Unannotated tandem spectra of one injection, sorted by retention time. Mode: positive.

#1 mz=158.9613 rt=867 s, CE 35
77.100 6
97.041 100
115.092 20
117.024 12
118.040 12
129.022 8
131.166 3
141.074 7

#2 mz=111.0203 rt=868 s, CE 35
89.977 90
90.611 100
98.409 10
99.331 66

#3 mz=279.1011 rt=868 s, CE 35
133.163 18
150.052 100
204.891 5
237.850 5
260.981 4
262.088 9

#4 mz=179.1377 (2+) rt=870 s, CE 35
58.205 3
59.285 5
72.198 35
155.224 39
161.119 5
170.699 18
222.308 4
238.294 5
270.249 10
286.204 100
287.183 5
298.207 7

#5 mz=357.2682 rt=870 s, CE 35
228.148 53
270.246 10
298.179 100

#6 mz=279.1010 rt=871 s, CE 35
104.045 8
133.139 17
150.024 100
205.052 7
237.875 10
261.074 8
262.046 9

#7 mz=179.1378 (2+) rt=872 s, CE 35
58.165 4
59.317 5
60.330 3
72.128 38
88.140 6
137.002 20
138.118 5
151.142 5
155.185 35
155.794 8
158.097 4
161.104 9
170.790 15
222.259 5
238.302 4
270.207 12
286.173 100
287.185 17
288.307 5
298.253 6

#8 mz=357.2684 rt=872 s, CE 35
228.147 53
270.302 10
298.184 100

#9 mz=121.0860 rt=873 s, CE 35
89.120 100
93.114 17

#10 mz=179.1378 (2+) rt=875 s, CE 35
58.217 4
59.177 4
72.156 36
107.108 4
133.078 4
138.094 5
149.693 3
151.139 6
155.171 35
155.913 4
161.230 9
170.681 21
222.229 4
250.195 3
269.175 4
270.271 11
286.199 100
287.330 7
298.194 4

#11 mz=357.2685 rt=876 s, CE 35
228.142 52
270.239 10
298.170 100

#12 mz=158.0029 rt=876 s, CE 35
106.996 32
117.029 100

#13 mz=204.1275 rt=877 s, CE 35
136.835 3
163.048 100
180.878 23

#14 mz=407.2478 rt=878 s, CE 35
348.186 100

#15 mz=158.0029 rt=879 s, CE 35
107.017 29
117.005 100
140.174 3

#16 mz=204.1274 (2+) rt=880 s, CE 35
162.986 18
174.763 100
175.667 7
180.915 5
348.203 5

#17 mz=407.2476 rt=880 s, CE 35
348.179 100

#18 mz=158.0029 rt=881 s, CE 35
107.058 29
112.145 4
117.018 100
140.114 5

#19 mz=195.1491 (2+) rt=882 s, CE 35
58.147 13
59.248 12
60.184 12
107.103 60
108.226 4
126.163 17
138.162 6
165.296 13
217.286 5
224.215 43
225.083 5
232.107 11
260.122 4
302.198 100
303.170 20
304.162 4
316.196 8
318.327 5
329.235 13
330.218 33
331.233 15
332.267 5

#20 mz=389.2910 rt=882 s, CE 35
260.169 61
302.239 12
330.190 100

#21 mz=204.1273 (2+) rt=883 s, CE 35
163.069 13
172.242 7
174.663 100
348.219 7

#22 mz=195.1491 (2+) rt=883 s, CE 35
58.158 15
59.192 15
60.197 11
107.066 61
108.064 5
126.234 21
138.160 4
165.779 4
217.261 4
218.241 3
224.178 53
225.304 6
232.153 11
260.159 4
302.171 100
303.201 19
316.266 8
318.387 4
330.231 44
331.172 17
332.317 4

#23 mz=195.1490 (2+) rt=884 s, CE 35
58.234 14
59.179 16
60.152 12
107.096 66
108.147 7
126.151 24
165.431 5
217.103 5
224.199 53
225.203 7
232.204 12
260.231 5
302.197 100
303.248 23
304.249 6
316.233 7
318.321 6
329.266 5
330.234 44
331.229 11
332.236 8

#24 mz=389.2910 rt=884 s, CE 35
260.210 64
302.227 14
330.185 100

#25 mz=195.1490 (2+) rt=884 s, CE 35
58.199 11
59.177 13
60.287 12
107.115 56
108.120 4
126.168 19
165.762 4
217.227 3
224.201 41
225.318 7
232.221 13
302.250 100
303.218 19
316.328 8
318.246 5
330.189 40
331.271 14
332.240 5

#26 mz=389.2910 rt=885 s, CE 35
260.206 57
261.181 4
302.318 12
330.221 100
331.184 7

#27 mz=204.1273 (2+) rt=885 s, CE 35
163.056 11
172.201 30
174.643 100
180.891 3
320.178 3
348.198 9

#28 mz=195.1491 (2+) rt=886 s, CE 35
58.145 18
59.190 16
60.265 12
107.053 63
108.170 5
126.204 22
165.357 6
217.310 5
224.180 49
225.333 7
232.168 13
260.172 6
302.196 100
303.286 22
304.221 4
316.297 6
318.105 6
329.250 5
330.273 43
331.270 13
332.268 7

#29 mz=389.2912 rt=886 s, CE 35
260.156 57
302.259 12
330.200 100

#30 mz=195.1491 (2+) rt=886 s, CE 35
58.143 14
59.189 14
60.248 11
107.085 58
108.182 5
126.142 24
217.199 5
224.210 49
225.205 9
232.238 11
260.164 3
302.213 100
303.252 16
316.209 10
318.317 3
330.205 41
331.265 15
332.216 6

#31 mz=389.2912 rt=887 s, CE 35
260.191 55
261.229 5
302.286 11
330.229 100
331.222 8

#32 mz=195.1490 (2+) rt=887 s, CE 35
58.223 15
59.234 15
60.265 13
107.096 66
108.160 5
126.092 22
165.401 7
217.268 5
224.199 55
225.353 9
232.188 15
234.265 3
260.323 4
302.178 100
303.254 23
304.225 5
316.352 7
318.276 6
329.479 6
330.219 43
331.280 14
332.283 7

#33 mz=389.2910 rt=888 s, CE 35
260.221 63
302.243 13
330.188 100

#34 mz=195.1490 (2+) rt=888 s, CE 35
58.204 16
59.176 14
60.181 15
107.118 61
108.176 5
126.145 24
138.122 4
217.123 6
224.189 52
225.227 8
232.148 15
260.296 5
302.207 100
303.267 18
316.242 8
318.392 4
330.241 41
331.307 14
332.298 7

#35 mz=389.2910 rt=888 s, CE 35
260.185 58
261.206 3
302.317 12
330.192 100
331.236 7

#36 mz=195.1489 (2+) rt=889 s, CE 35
58.154 13
59.211 12
60.218 12
107.082 56
126.125 18
165.442 7
217.127 5
224.194 49
225.328 3
232.247 13
260.253 5
302.214 100
303.302 10
316.297 7
318.291 5
329.378 8
330.219 39
331.235 9
332.334 3

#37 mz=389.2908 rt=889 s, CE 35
260.186 61
302.309 12
330.221 100

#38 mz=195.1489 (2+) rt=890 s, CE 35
58.203 13
59.186 13
60.187 12
107.043 64
108.132 5
126.212 22
165.777 4
217.097 5
224.211 46
225.286 8
232.146 14
260.112 5
302.158 100
303.226 21
316.267 8
318.310 4
330.246 41
331.172 13
332.277 6

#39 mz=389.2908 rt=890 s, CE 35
260.205 63
261.220 8
302.299 13
330.191 100
331.198 17

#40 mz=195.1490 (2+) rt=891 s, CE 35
58.123 13
59.154 13
60.164 10
107.064 55
126.173 19
165.459 4
217.152 3
224.232 43
232.205 11
234.251 3
260.217 4
302.212 100
303.186 12
316.210 9
318.184 5
329.424 4
330.232 39
331.351 10
332.341 5

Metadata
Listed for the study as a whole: Physcomitrium patens, blank sample
Instrument: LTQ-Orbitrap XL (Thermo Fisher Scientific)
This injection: treatment: 18O treatment; strain: Gransden; organism: Physcomitrium patens; tissue: gametophore
Project: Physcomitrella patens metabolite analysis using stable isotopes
